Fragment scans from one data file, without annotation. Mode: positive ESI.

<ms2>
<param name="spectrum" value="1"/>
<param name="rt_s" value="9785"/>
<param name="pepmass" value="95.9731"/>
<mz>44.050 54.947 77.038 78.034 80.048</mz>
<y>24 100 20 47 12</y>
</ms2>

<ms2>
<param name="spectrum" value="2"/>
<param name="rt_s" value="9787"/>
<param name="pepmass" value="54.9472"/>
<mz>41.027 54.947</mz>
<y>17 100</y>
</ms2>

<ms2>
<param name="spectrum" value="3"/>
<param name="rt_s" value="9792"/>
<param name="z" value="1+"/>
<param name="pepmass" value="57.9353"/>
<mz>42.034 43.042 56.051 57.935</mz>
<y>19 5 5 100</y>
</ms2>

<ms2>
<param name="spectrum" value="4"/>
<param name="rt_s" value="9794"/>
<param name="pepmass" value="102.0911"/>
<mz>43.018 44.051 55.934 56.935 59.073 60.987 71.953 72.938 73.938</mz>
<y>5 5 5 12 7 100 5 10 44</y>
</ms2>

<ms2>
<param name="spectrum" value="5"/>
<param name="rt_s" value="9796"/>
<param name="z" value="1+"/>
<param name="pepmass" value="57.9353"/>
<mz>41.040 42.034 42.042 43.043 44.050 55.935 56.049 57.935</mz>
<y>2 17 9 11 7 1 6 100</y>
</ms2>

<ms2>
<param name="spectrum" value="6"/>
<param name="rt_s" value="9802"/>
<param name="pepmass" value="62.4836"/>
<mz>44.652 45.018</mz>
<y>13 100</y>
</ms2>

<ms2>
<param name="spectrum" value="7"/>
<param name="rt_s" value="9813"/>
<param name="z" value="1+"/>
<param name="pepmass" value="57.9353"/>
<mz>42.035 43.043 55.935 56.050 57.935</mz>
<y>36 21 10 15 100</y>
</ms2>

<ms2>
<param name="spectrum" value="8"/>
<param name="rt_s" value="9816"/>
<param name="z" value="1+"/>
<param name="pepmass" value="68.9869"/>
<mz>42.034 42.462 55.934 58.925</mz>
<y>100 4 69 13</y>
</ms2>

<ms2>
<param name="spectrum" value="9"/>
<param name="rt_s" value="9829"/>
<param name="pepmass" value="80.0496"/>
<mz>51.986 52.019 53.039 80.050</mz>
<y>15 16 60 100</y>
</ms2>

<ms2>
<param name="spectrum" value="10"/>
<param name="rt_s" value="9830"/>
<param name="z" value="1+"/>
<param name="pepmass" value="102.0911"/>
<mz>41.041 43.985 46.018 56.937 56.965 59.019 59.074 60.986 67.935 69.940 69.958 71.928 72.937 73.938</mz>
<y>7 6 6 6 9 8 5 100 9 4 10 6 22 36</y>
</ms2>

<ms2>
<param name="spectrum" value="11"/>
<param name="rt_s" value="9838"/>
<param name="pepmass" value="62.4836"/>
<mz>44.014 45.009</mz>
<y>100 97</y>
</ms2>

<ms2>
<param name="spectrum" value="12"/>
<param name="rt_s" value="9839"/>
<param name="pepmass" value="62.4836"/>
<mz>44.014 45.017</mz>
<y>43 100</y>
</ms2>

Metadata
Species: Homo sapiens
MS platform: 6545 Q-TOF LC/MS
Data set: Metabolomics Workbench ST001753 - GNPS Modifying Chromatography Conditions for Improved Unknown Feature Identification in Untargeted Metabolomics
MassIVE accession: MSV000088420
